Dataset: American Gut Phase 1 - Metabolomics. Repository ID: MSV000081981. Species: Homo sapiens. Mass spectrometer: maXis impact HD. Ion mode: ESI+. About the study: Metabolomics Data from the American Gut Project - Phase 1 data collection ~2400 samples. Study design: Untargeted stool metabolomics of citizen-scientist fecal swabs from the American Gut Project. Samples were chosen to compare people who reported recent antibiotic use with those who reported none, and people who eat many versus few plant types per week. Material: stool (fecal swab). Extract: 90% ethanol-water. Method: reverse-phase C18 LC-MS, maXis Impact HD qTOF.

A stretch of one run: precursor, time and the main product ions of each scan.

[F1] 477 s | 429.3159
311.2950, 1000; 312.3022, 302; 133.0848, 237; 177.1108, 231; 89.0585, 176; 123.1177, 113; 427.3191, 105; 221.1317, 101; 175.0966, 91; 427.3492, 89; 102.0698, 79; 319.2933, 75; 238.1411, 65; 151.1444, 61; 231.0683, 61; 267.2689, 51; 95.0817, 47; 409.3529, 45; 245.1058, 43; 171.1341, 42; 227.1951, 42; 324.2982, 42

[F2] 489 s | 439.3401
439.3389, 1000; 98.9834, 79; 381.3181, 23; 270.3186, 17; 319.1985, 15; 233.1501, 14; 219.1749, 13; 273.1839, 13; 434.4581, 13; 290.1314, 12; 436.9208, 11; 437.1987, 11; 435.4543, 10; 437.8292, 10; 423.3229, 10; 174.0276, 9; 367.2583, 9

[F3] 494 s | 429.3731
165.0922, 1000; 429.3768, 969; 427.3087, 385; 149.0970, 176; 177.0895, 136; 205.1231, 127; 166.0981, 116; 178.1281, 110; 205.0999, 102; 303.2609, 102; 174.1420, 96; 163.1088, 94; 348.7714, 94; 125.1340, 91; 272.1284, 91; 157.0818, 88; 233.1560, 88; 101.0617, 85; 179.1111, 85; 121.0991, 79; 108.0881, 76; 135.0834, 74

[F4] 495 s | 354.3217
331.2997, 1000; 354.3235, 391; 313.2889, 312; 75.0252, 203; 117.0740, 194; 113.0760, 179; 149.0936, 159; 332.3074, 141; 129.0716, 121; 349.3215, 118; 95.0177, 106; 147.0808, 106; 150.1039, 106; 314.2780, 106; 164.1116, 100; 131.0957, 97; 285.0034, 88; 349.2912, 82; 187.1053, 79; 312.1678, 76; 84.0885, 74; 113.0213, 74

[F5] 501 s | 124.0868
124.0873, 1000; 107.0583, 43

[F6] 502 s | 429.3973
109.1005, 1000; 393.3725, 157; 127.1133, 149; 110.1031, 100; 267.2670, 70; 411.3860, 59; 427.3022, 35

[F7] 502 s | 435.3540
98.9837, 1000; 116.9929, 215; 267.1802, 117; 100.9905, 40

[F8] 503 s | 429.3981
109.1006, 1000; 427.3027, 368; 127.1113, 225; 110.1048, 223; 393.3732, 179; 267.2653, 71; 411.3780, 61; 427.3835, 60; 177.1696, 53; 195.9999, 53; 426.4922, 52; 250.0650, 40; 283.2549, 40; 219.1196, 36; 347.1575, 31; 392.9742, 31

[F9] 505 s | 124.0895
124.0868, 1000; 101.6744, 46; 83.0602, 44

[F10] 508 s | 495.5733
98.9850, 1000; 495.5659, 991; 493.2972, 469; 149.1373, 387; 433.3467, 351; 227.2030, 288; 176.0823, 252; 125.0953, 234; 493.5568, 234; 158.1209, 225; 218.0793, 207; 398.3498, 207; 117.0909, 189; 284.8240, 189; 353.2950, 180; 493.7192, 171; 267.1599, 162; 305.1551, 162; 479.1414, 153; 265.2160, 144; 366.2888, 144

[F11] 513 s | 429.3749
429.3790, 1000; 427.3019, 687; 179.0692, 117; 149.1369, 101; 163.1170, 101; 167.0706, 93; 303.2361, 93; 205.1201, 80; 217.1022, 74; 287.2387, 72; 180.9875, 64; 229.0045, 64; 311.2935, 64; 131.0879, 61; 195.1189, 61; 165.1317, 58; 393.3664, 56; 140.1180, 53; 363.7747, 50; 412.2685, 48; 243.1202, 45; 409.3491, 42

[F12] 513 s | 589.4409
227.2014, 1000; 587.4139, 338; 117.0906, 236; 310.3078, 204; 115.1114, 158; 311.3020, 130; 228.2027, 115; 199.1658, 104; 137.0983, 78; 289.9417, 78; 111.1167, 72; 133.0851, 72; 175.1313, 72; 86.0634, 69; 233.1728, 67; 586.3866, 67; 206.1415, 65; 247.2036, 65; 173.1484, 63; 405.2116, 61; 552.5262, 61; 587.5519, 61

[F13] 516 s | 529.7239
175.1346, 1000; 117.0906, 945; 233.1747, 436; 291.2190, 223; 349.2632, 188; 195.1486, 140; 166.1258, 130; 99.0823, 103; 173.1463, 90; 411.2552, 90; 137.1047, 85; 383.2730, 85; 176.1392, 83; 101.0933, 80; 425.3031, 80; 108.0859, 75; 246.8549, 70; 111.0932, 65; 351.2573, 65; 407.3036, 63; 485.3121, 63; 274.1530, 58

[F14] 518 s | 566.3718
566.3725, 1000; 310.3119, 369; 227.1996, 262; 282.2764, 191; 87.0422, 121; 311.3067, 119; 283.2751, 108; 117.0532, 102; 463.0917, 87; 563.3856, 87; 89.0639, 78; 221.1556, 72; 207.1120, 69; 407.6777, 69; 156.1507, 67; 200.1732, 67; 531.3594, 65; 327.3358, 63; 175.1307, 61; 183.9888, 56; 281.2985, 56; 373.2031, 56

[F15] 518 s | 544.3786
227.1988, 1000; 541.5524, 428; 541.3771, 422; 302.2186, 237; 117.0918, 225; 175.1292, 225; 331.7290, 208; 184.1842, 179; 504.3305, 179; 140.0444, 168; 109.0641, 162; 273.1853, 162; 227.1436, 156; 240.8760, 156; 146.1105, 150; 201.1595, 150; 529.3514, 150; 168.1250, 139; 228.8165, 139; 81.0304, 133; 131.0692, 133; 542.3803, 133

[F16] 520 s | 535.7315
117.0898, 1000; 186.1241, 423; 339.3235, 407; 175.1331, 404; 282.2782, 398; 99.0796, 234; 227.2021, 217; 87.0418, 201; 340.3324, 183; 215.1473, 163; 283.2773, 136; 244.1649, 114; 118.0916, 106; 157.0994, 104; 81.0286, 100; 291.2130, 100; 339.9280, 87; 279.7153, 85; 195.8089, 79; 299.3138, 75; 137.1053, 71; 108.0851, 67

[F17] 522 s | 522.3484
522.3456, 1000; 520.5981, 638; 495.8224, 482; 251.1677, 446; 408.0382, 446; 99.0781, 410; 190.8670, 398; 237.1880, 385; 299.0615, 361; 109.1013, 337; 268.2982, 337; 270.3394, 337; 98.9808, 325; 89.0579, 313; 476.4594, 313; 519.5641, 301; 155.0092, 289; 418.0344, 277; 481.3618, 265; 520.3854, 265; 335.3259, 253; 131.0697, 241

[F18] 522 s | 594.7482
117.0894, 1000; 310.3112, 911; 175.1342, 799; 117.0518, 665; 171.1413, 430; 311.3125, 313; 118.0965, 296; 215.1661, 285; 309.2549, 285; 199.1665, 268; 302.1847, 268; 186.1239, 262; 233.1728, 262; 263.1377, 224; 206.1448, 212; 163.9085, 207; 332.9426, 196; 591.4113, 196; 87.0449, 190; 101.0536, 190; 100.1196, 184; 81.0296, 179

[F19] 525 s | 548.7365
175.1322, 1000; 117.0904, 888; 233.1738, 602; 146.1122, 441; 291.2234, 238; 115.0763, 207; 545.3962, 153; 204.1528, 119; 546.4794, 97; 118.0927, 91; 311.3010, 89; 99.0797, 80; 101.0982, 80; 349.2639, 69; 387.2505, 67; 111.0735, 63; 157.1199, 61; 176.1378, 61; 234.1723, 61; 234.0868, 60; 309.2346, 60; 166.1261, 58

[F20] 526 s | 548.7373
117.0901, 1000; 175.1344, 665; 233.1720, 339; 146.1088, 134; 177.1128, 120; 291.2156, 100; 115.0743, 96; 137.1100, 91; 546.4912, 85; 213.1421, 70; 311.2945, 61; 87.0433, 59; 545.3875, 51; 176.1376, 50; 157.1208, 49; 204.1548, 47; 108.0818, 45; 173.1166, 45; 296.2624, 37; 87.0818, 35; 234.1846, 35; 85.1006, 34

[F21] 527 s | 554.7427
117.0903, 1000; 175.1353, 447; 186.1242, 280; 215.1479, 257; 233.1719, 215; 157.1018, 207; 204.1572, 183; 176.1350, 149; 244.1688, 103; 99.0802, 99; 234.1698, 88; 331.2152, 86; 81.0292, 81; 291.2203, 80; 146.1138, 78; 115.0722, 72; 159.1351, 68; 552.5371, 62; 487.3225, 60; 308.2461, 58; 407.2978, 58; 99.0420, 56

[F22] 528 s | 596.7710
117.0914, 1000; 233.1760, 409; 87.0427, 396; 86.0609, 374; 593.5920, 316; 310.3112, 298; 175.1337, 258; 594.5981, 177; 311.2980, 146; 283.2586, 144; 147.1155, 124; 291.2181, 111; 434.3144, 111; 99.0799, 101; 117.0518, 93; 594.8961, 93; 212.1418, 91; 128.9475, 86; 245.8343, 83; 484.3724, 83; 321.1452, 81; 218.1527, 78

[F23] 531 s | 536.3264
282.2791, 1000; 421.2323, 231; 477.3102, 177; 299.3074, 172; 87.0430, 143; 281.2959, 136; 355.0668, 131; 533.3586, 122; 299.0603, 115; 166.1279, 86; 199.9175, 86; 238.2341, 81; 253.0397, 81; 186.1236, 76; 255.2372, 76; 429.2897, 76; 365.1606, 74; 534.3273, 72; 223.0667, 69; 419.2266, 67; 509.3891, 67; 533.3160, 67

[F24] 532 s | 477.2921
98.9836, 1000; 365.1658, 500; 421.2342, 415; 477.2954, 215; 435.3572, 203; 175.1385, 127; 422.1612, 124; 253.0453, 119; 459.7903, 110; 475.2917, 110; 475.4023, 110; 116.9931, 102; 133.0903, 102; 348.0815, 102; 366.1732, 102; 430.2698, 102; 92.0554, 99; 419.2455, 96; 309.1112, 93; 267.1449, 90; 422.2614, 90; 405.3522, 85

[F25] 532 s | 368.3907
368.3911, 1000; 93.0731, 149; 200.2073, 119; 183.1828, 116; 130.1595, 88; 285.2989, 85; 355.0668, 79; 284.0952, 70; 172.1754, 64; 279.2249, 64; 156.1783, 61; 297.2944, 61; 366.3971, 61; 314.3087, 55; 349.3278, 55; 265.0210, 52; 281.1440, 52

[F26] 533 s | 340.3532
340.3557, 1000; 338.3445, 146; 142.0898, 115; 79.0530, 83; 321.3180, 79; 81.0676, 72; 336.1524, 72; 192.1700, 61; 178.1656, 59; 83.0872, 56; 112.1222, 56; 128.1089, 56; 212.2050, 56; 163.0350, 52; 163.1475, 50; 184.1667, 47; 158.9709, 45; 295.1895, 45; 323.2208, 45; 240.2349, 43

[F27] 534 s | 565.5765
282.2801, 1000; 565.5720, 900; 310.3101, 419; 117.0883, 326; 99.0803, 207; 327.3407, 203; 281.2954, 175; 309.3301, 173; 157.1018, 135; 146.1130, 123; 175.1296, 91; 299.3073, 91; 328.3392, 82; 562.3192, 78; 191.7712, 76; 331.2310, 76; 101.0589, 72; 215.1370, 72; 235.2012, 70; 251.1903, 70; 283.2570, 70; 285.3073, 70

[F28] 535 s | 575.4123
117.0910, 1000; 81.0300, 505; 175.1366, 386; 215.1413, 321; 233.1747, 307; 186.1230, 256; 572.4179, 256; 201.8203, 195; 115.0742, 157; 278.2680, 130; 166.0880, 126; 135.0974, 123; 146.1096, 113; 216.1464, 113; 418.2908, 113; 487.3282, 109; 137.1061, 106; 375.2057, 102; 573.3751, 102; 179.1139, 99; 302.2076, 99; 328.2200, 99

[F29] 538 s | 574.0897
117.0909, 1000; 175.1300, 634; 186.1228, 506; 233.1753, 345; 146.1138, 238; 389.2451, 182; 571.4157, 163; 115.0734, 151; 215.1452, 141; 157.1029, 134; 81.0282, 128; 118.0941, 124; 166.1297, 122; 291.2113, 116; 204.1493, 114; 244.1714, 110; 292.2180, 97; 190.9062, 89; 429.2770, 79; 331.2078, 74; 562.3624, 74; 394.0074, 66

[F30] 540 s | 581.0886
117.0901, 1000; 233.1771, 587; 215.1459, 428; 282.2820, 356; 273.1906, 331; 244.1628, 316; 186.1285, 300; 255.2302, 288; 175.1330, 284; 579.5492, 244; 101.0948, 231; 438.7881, 222; 283.2840, 206; 81.0305, 191; 579.2673, 184; 324.2872, 172; 115.0737, 156; 342.2245, 153; 535.5119, 134; 408.2550, 128; 545.3699, 128; 561.5015, 122

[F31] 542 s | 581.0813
117.0917, 1000; 579.5492, 521; 282.2801, 481; 233.1735, 435; 186.1241, 317; 273.1859, 308; 175.1319, 288; 324.2931, 262; 227.2038, 257; 280.2636, 245; 255.2319, 242; 215.1434, 225; 81.0308, 213; 118.0937, 210; 351.2176, 150; 322.2013, 141; 439.3077, 141; 193.1168, 138; 330.2214, 138; 493.3046, 138; 516.3824, 133; 563.3619, 124

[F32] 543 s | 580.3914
580.3874, 1000; 117.0883, 698; 175.1327, 574; 186.1262, 518; 215.1445, 417; 273.1910, 406; 310.3102, 229; 282.2742, 200; 280.2734, 193; 302.2144, 190; 324.2899, 177; 233.1740, 171; 577.3972, 167; 244.1646, 157; 227.2014, 154; 388.2416, 151; 349.2528, 141; 447.2850, 134; 563.3905, 131; 111.0809, 128; 176.1422, 128; 244.1389, 128

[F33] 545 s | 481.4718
481.4780, 1000; 226.2181, 784; 282.2814, 619; 87.0433, 297; 225.2325, 259; 283.1749, 203; 283.2872, 188; 465.3762, 181; 281.2975, 178; 98.9840, 169; 478.4866, 162; 299.2982, 150; 442.2332, 106; 299.1548, 97; 301.3276, 97; 115.0727, 94; 88.0418, 91; 90.0664, 91; 284.2765, 91; 108.0896, 88; 465.4662, 88; 171.1368, 81

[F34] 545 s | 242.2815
242.2837, 1000; 85.1018, 100; 141.0984, 37; 203.1203, 35; 201.1946, 29; 114.1336, 27; 202.1200, 27; 138.1291, 22

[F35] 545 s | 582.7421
580.5505, 1000; 580.3865, 931; 186.1213, 832; 117.0898, 809; 371.2451, 679; 81.0307, 672; 380.2443, 618; 233.1753, 611; 579.5530, 557; 157.1226, 542; 175.1345, 534; 267.1816, 527; 273.1775, 496; 282.2886, 435; 521.3040, 344; 214.1310, 328; 302.2061, 321; 563.5696, 313; 299.3115, 305; 215.1383, 298; 281.3024, 282; 467.8006, 282

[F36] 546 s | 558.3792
558.3771, 1000; 284.3028, 312; 278.0134, 236; 124.0853, 208; 418.3177, 208; 270.2850, 181; 364.2966, 181; 188.0301, 160; 256.0069, 160; 391.2078, 160; 447.2555, 160; 319.2599, 153; 382.9709, 153; 409.0631, 153; 449.2685, 146; 175.1277, 139; 261.0679, 139; 393.3698, 139; 415.2312, 139; 555.4373, 139; 221.1492, 132; 374.0633, 132

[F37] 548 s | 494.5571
98.9824, 1000; 267.1729, 409; 116.9918, 241; 131.0817, 211; 435.2240, 138; 89.0618, 125; 491.7841, 125; 295.8464, 121; 81.0688, 116; 94.0708, 116; 99.0820, 112; 476.3203, 112; 177.1179, 108; 80.9720, 103; 232.1665, 103; 327.2033, 103; 439.3157, 103; 212.0984, 99; 175.1442, 95; 435.3685, 95; 435.2675, 91; 438.2112, 91

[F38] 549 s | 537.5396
282.2804, 1000; 537.5411, 550; 87.0427, 266; 283.2850, 266; 299.3012, 220; 535.3236, 202; 281.3045, 193; 371.1134, 190; 198.9040, 187; 233.1750, 135; 268.9803, 135; 284.2959, 131; 348.2104, 113; 225.0456, 110; 237.2313, 110; 319.2182, 110; 396.1823, 107; 101.0966, 101; 175.1299, 101; 101.0576, 98; 535.2682, 98; 299.0587, 92

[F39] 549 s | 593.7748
117.0902, 1000; 175.1338, 799; 233.1759, 689; 186.1233, 439; 215.1457, 355; 81.0310, 203; 273.1848, 166; 310.3217, 161; 291.2135, 151; 244.1681, 147; 313.1993, 139; 204.1539, 124; 87.0423, 120; 429.2854, 113; 99.0782, 106; 371.2386, 105; 447.3022, 105; 591.4176, 104; 283.2640, 101; 331.2171, 93; 157.1049, 89; 291.1708, 82

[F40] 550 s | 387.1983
387.1988, 1000; 385.2545, 333; 341.1886, 97; 131.0843, 55; 149.0432, 51; 226.0995, 51; 385.3014, 44; 299.1367, 42; 303.0066, 42; 133.0453, 40; 305.0080, 37

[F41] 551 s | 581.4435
581.4412, 1000; 579.2463, 182; 579.5333, 146; 296.2555, 143; 369.2646, 143; 553.4368, 143; 495.2744, 125; 238.1396, 116; 280.2628, 113; 283.2793, 113; 579.3493, 113; 115.0749, 110; 244.1677, 110; 81.0656, 99; 324.2996, 99; 559.3576, 96; 299.3038, 87; 554.3833, 87; 99.0776, 84; 139.0748, 84; 213.9857, 84; 466.2281, 84

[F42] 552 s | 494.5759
98.9830, 1000; 435.3592, 444; 116.9947, 353; 492.5539, 255; 491.3430, 229; 241.0737, 216; 283.1808, 216; 447.3352, 216; 267.1681, 209; 436.1002, 209; 381.1685, 183; 454.3214, 183; 491.4842, 183; 328.9919, 176; 187.0350, 170; 270.3167, 170; 415.2251, 170; 433.2161, 170; 197.0797, 163; 366.1508, 163; 492.4115, 163; 306.2043, 131

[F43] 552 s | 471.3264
471.3255, 1000; 451.4691, 81; 196.2426, 79; 469.4323, 71; 126.0925, 67; 307.1489, 62; 117.0878, 60; 468.3668, 60; 98.9844, 52; 425.7200, 50; 203.1086, 48; 267.0902, 48; 249.0590, 45; 468.4123, 45; 223.8106, 43; 381.1622, 43; 425.2809, 43; 469.3174, 43; 251.0379, 40; 190.0162, 38; 227.1769, 38; 303.2337, 38

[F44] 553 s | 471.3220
146.1128, 1000; 468.4401, 830; 162.9075, 766; 133.0883, 681; 140.9590, 639; 214.1435, 639; 255.2496, 639; 184.1022, 617; 450.4377, 554; 468.5334, 532; 347.2278, 490; 455.3369, 490; 198.0627, 468; 367.3570, 426; 469.5003, 426; 117.0917, 404; 230.2485, 404; 121.0987, 362; 175.1251, 362

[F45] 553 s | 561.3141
282.2795, 1000; 310.3135, 807; 559.3799, 555; 299.3055, 157; 124.0877, 152; 309.3279, 104; 327.3302, 72; 559.5038, 72; 515.3149, 58; 281.2959, 57; 219.9314, 45; 149.9796, 34; 159.1192, 34; 300.3105, 34; 125.0719, 32; 277.2686, 32

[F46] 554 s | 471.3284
471.3278, 1000; 137.1285, 62; 469.3073, 56; 338.3128, 49; 468.3558, 46; 468.3906, 44; 468.8113, 43; 428.2366, 41; 108.0749, 40; 433.2365, 40; 281.1462, 37; 185.1471, 35; 425.1945, 35; 171.0070, 34; 347.0560, 32; 450.4059, 32; 468.4572, 32; 469.3543, 32; 468.3085, 31; 284.8243, 29; 133.0866, 28; 469.2347, 28

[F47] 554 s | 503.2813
503.2829, 1000; 501.3657, 280; 457.2749, 144; 233.1858, 134; 501.3075, 134; 175.1313, 97; 257.1166, 79; 252.2011, 74; 381.0199, 67; 331.2061, 64; 141.9356, 62; 223.8971, 62; 222.1361, 59; 101.0594, 57; 157.1213, 57; 338.2506, 54; 192.9047, 47; 311.2921, 47; 441.9912, 47; 489.2984, 47; 499.3814, 47; 164.1716, 45

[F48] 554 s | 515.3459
98.9840, 1000; 512.4949, 621; 382.2717, 295; 85.0988, 242; 398.9977, 227; 113.0696, 220; 167.0739, 220; 183.0669, 220; 283.2668, 212; 308.7411, 212; 349.8643, 205; 165.0845, 197; 117.0899, 182; 475.3011, 182; 513.3474, 174; 185.1564, 167; 228.2029, 167; 513.5089, 159; 387.1633, 151; 256.2532, 144; 216.1082, 136; 191.9110, 129

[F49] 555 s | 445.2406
445.2412, 1000; 443.3326, 795; 359.0317, 75; 177.0973, 68; 307.1964, 68; 157.1038, 64; 399.2414, 64; 440.2687, 64; 125.9380, 62; 177.1130, 62; 278.9862, 62; 135.0686, 58; 167.0489, 58; 122.0671, 56; 107.9668, 50; 191.1041, 48; 247.0921, 46; 400.2437, 46; 429.0792, 46; 259.0732, 39; 387.2443, 37; 148.9243, 35

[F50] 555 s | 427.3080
427.3026, 1000; 239.1539, 76; 407.4090, 76; 425.2809, 74; 165.0889, 69; 425.4853, 65; 91.1138, 63; 311.2946, 60; 109.0680, 58; 425.3248, 58; 185.1614, 56; 233.1751, 56; 407.1803, 36

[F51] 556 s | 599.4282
117.0898, 1000; 87.0435, 695; 175.1324, 493; 186.1237, 444; 244.1670, 324; 81.0283, 282; 233.1716, 244; 429.2798, 229; 99.0803, 173; 203.1278, 164; 291.2178, 164; 200.1231, 162; 389.2639, 151; 157.1059, 131; 248.1634, 131; 118.0908, 127; 101.0991, 124; 545.3621, 124; 176.1335, 120; 255.1576, 120; 447.2864, 116; 166.1256, 109

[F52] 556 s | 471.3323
471.3306, 1000; 468.5452, 130; 238.0742, 86; 239.1807, 84; 307.1100, 78; 398.2077, 76; 469.4017, 70; 217.1049, 68; 355.2498, 68; 437.2578, 68; 114.1040, 65; 149.1273, 65; 251.0457, 59; 468.3520, 59; 468.4669, 59; 229.0900, 57; 469.3194, 57; 123.1207, 49; 411.3112, 49; 424.3730, 49

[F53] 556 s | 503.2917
501.3501, 1000; 501.3105, 824; 401.2465, 341; 500.3699, 341; 458.1665, 329; 89.0598, 282; 177.1086, 271; 359.2496, 271; 179.1798, 259; 137.1333, 247; 448.1671, 247; 360.2327, 224; 501.2444, 224; 458.2854, 212

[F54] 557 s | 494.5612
494.5629, 1000; 98.9822, 872; 435.3793, 131; 492.4720, 128; 264.2711, 114; 425.8363, 108; 157.1200, 88; 268.1865, 88; 101.0762, 85; 335.9626, 85; 361.1372, 85; 153.0500, 80; 441.8325, 71; 436.3235, 68; 435.3166, 65; 435.3552, 65; 492.5519, 65; 109.1029, 62; 400.8006, 62; 267.1647, 60; 111.1191, 54; 223.2075, 54

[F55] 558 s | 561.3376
559.3787, 1000; 310.3111, 677; 282.2803, 542; 559.5170, 295; 124.0853, 291; 117.0894, 215; 515.3240, 175; 281.3029, 167; 558.3561, 146; 309.3217, 133; 327.3427, 118; 558.3997, 110; 299.2933, 93; 163.0768, 74; 84.0493, 68; 234.1857, 67; 155.0714, 61; 173.1596, 59; 515.7789, 57; 268.2600, 51; 119.0863, 48; 482.4581, 48

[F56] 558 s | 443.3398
443.3365, 1000; 203.7694, 128; 137.0955, 125; 399.2462, 98; 184.9035, 89; 305.2556, 86; 227.1847, 80; 441.3152, 80; 87.0432, 77; 264.1432, 77; 353.2195, 77; 238.2195, 74; 380.2170, 71; 350.7771, 62; 360.0410, 59; 162.9110, 56; 283.2823, 53; 341.1939, 53; 191.0221, 50; 203.1780, 50

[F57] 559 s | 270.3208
268.2661, 1000; 99.1147, 675; 190.9812, 475

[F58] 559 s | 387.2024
387.1979, 1000; 385.2579, 285; 341.1865, 96; 327.1583, 57; 339.3575, 57; 353.2934, 57; 384.8870, 51; 191.1048, 50; 224.2061, 46; 296.3498, 46; 368.3024, 44; 157.0999, 43; 240.9505, 41; 385.1713, 37; 347.2870, 32; 385.2031, 32

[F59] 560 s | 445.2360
443.3372, 1000; 445.2419, 839; 443.2937, 192; 399.2314, 135; 400.2387, 131; 443.4640, 117; 205.0997, 89; 203.1810, 79; 87.0420, 77; 121.0993, 77; 184.1575, 77; 149.0953, 65; 207.0318, 65; 443.2437, 65; 341.2026, 56; 373.0721, 56; 107.9667, 51; 130.0795, 51; 306.2754, 51; 425.3289, 49; 426.9568, 47; 167.0340, 44

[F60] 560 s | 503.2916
503.2872, 1000; 501.3398, 238; 457.2774, 162; 146.1020, 100; 354.3086, 94; 468.0889, 85; 247.1249, 79; 501.3831, 79; 459.2862, 74; 325.2361, 71; 416.3588, 71; 458.2783, 68; 399.2367, 62; 500.4175, 62; 191.1254, 59; 386.8167, 56; 140.0682, 53; 147.1882, 50; 461.4200, 50; 500.3744, 50; 500.4830, 47
